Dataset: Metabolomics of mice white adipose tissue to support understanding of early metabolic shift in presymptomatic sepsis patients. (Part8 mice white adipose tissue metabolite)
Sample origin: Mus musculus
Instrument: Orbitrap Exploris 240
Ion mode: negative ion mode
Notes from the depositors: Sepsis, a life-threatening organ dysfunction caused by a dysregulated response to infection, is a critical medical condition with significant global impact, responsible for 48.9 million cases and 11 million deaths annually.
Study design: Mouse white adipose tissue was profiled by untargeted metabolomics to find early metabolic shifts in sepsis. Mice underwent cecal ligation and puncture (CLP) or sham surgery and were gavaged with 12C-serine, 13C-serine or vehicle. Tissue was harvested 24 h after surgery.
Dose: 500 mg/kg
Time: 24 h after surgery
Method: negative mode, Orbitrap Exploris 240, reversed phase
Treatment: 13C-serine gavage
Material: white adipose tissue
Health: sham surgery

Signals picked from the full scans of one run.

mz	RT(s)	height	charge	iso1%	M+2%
327.906	670	3.1e4	-	-	-
330.899	670	4.0e4	-	-	-
130.984	670	4.0e4	-	-	-
124.891	670	3.8e4	-	-	-
276.896	670	3.5e4	-	-	-
171.947	670	3.5e4	-	-	-
117.000	670	3.5e4	-	-	-
748.724	670	3.4e4	-	-	-
579.812	670	3.2e4	-	-	-
256.868	671	3.8e4	-	-	-
251.915	671	3.6e4	-	-	-
320.834	671	3.5e4	-	-	-
102.934	672	7.7e4	-	-	-
285.853	672	4.2e4	-	-	-
159.008	672	3.4e4	-	-	-
407.879	672	3.3e4	-	-	-
507.876	672	3.3e4	-	-	-
223.901	673	1.1e5	-	-	-
327.831	673	5.5e4	-	-	-
330.827	673	3.6e4	-	-	-
624.707	673	4.2e4	-	-	-
321.872	673	3.8e4	-	-	-
405.849	673	3.7e4	-	-	-
678.796	673	3.4e4	-	-	-
511.818	673	3.3e4	-	-	-
591.762	673	3.1e4	-	-	-
672.780	674	4.8e4	-	-	-
178.960	674	3.4e4	-	-	-
266.896	675	4.3e4	-	-	-
441.836	675	3.1e4	-	-	-
181.908	675	3.7e4	-	-	-
219.951	676	1.1e5	-	-	-
212.921	676	5.7e4	-	-	-
188.888	676	4.9e4	-	-	-
414.851	676	4.3e4	-	-	-
297.925	676	4.1e4	-	-	-
132.923	676	3.8e4	-	-	-
221.842	676	3.6e4	-	-	-
526.774	676	3.2e4	-	-	-
241.914	677	7.3e4	-	-	-
357.922	677	4.6e4	-	-	-
496.790	677	4.5e4	-	-	-
406.862	677	4.3e4	-	-	-
114.949	677	4.1e4	-	-	-
191.946	677	3.9e4	-	-	-
101.981	677	3.4e4	-	-	-
166.994	677	3.3e4	-	-	-
223.901	677	1.0e5	-	-	-
418.846	677	3.4e4	-	-	-
403.849	677	3.4e4	-	-	-
483.792	677	3.3e4	-	-	-
667.703	677	3.3e4	-	-	-
149.004	678	5.4e4	-	-	-
191.932	678	5.3e4	-	-	-
305.870	678	4.2e4	-	-	-
248.922	678	3.7e4	-	-	-
147.935	679	4.2e4	-	-	-
616.769	679	4.0e4	-	-	-
480.793	679	3.2e4	-	-	-
306.908	679	3.2e4	-	-	-
410.865	679	3.1e4	-	-	-
394.818	679	3.3e4	-	-	-
170.833	679	3.3e4	-	-	-
333.864	679	3.1e4	-	-	-
219.951	680	1.1e5	-	-	-
541.824	680	3.9e4	-	-	-
165.894	680	3.2e4	-	-	-
102.934	681	8.7e4	-	-	-
271.874	681	4.1e4	-	-	-
222.841	681	3.3e4	-	-	-
199.851	681	3.2e4	-	-	-
131.944	681	3.2e4	-	-	-
362.941	681	5.1e4	-	-	-
308.864	681	3.6e4	-	-	-
314.848	681	3.4e4	-	-	-
327.906	681	3.1e4	-	-	-
355.850	682	3.7e4	-	-	-
598.854	682	3.6e4	-	-	-
463.891	682	3.5e4	-	-	-
402.851	682	3.4e4	-	-	-
557.871	682	3.3e4	-	-	-
182.902	682	3.1e4	-	-	-
274.960	683	4.9e4	-	-	-
407.879	683	4.5e4	-	-	-
390.873	683	4.3e4	-	-	-
288.937	683	4.0e4	-	-	-
343.893	683	3.3e4	-	-	-
209.929	683	3.2e4	-	-	-
223.901	683	1.1e5	-	-	-
538.801	683	4.2e4	-	-	-
414.851	683	3.5e4	-	-	-
594.838	684	3.8e4	-	-	-
102.933	685	7.2e4	-	-	-
519.779	685	5.2e4	-	-	-
673.742	685	3.4e4	-	-	-
187.873	685	3.1e4	-	-	-
250.884	686	4.8e4	-	-	-
319.890	686	3.6e4	-	-	-
591.762	686	3.3e4	-	-	-
312.837	687	6.2e4	-	-	-
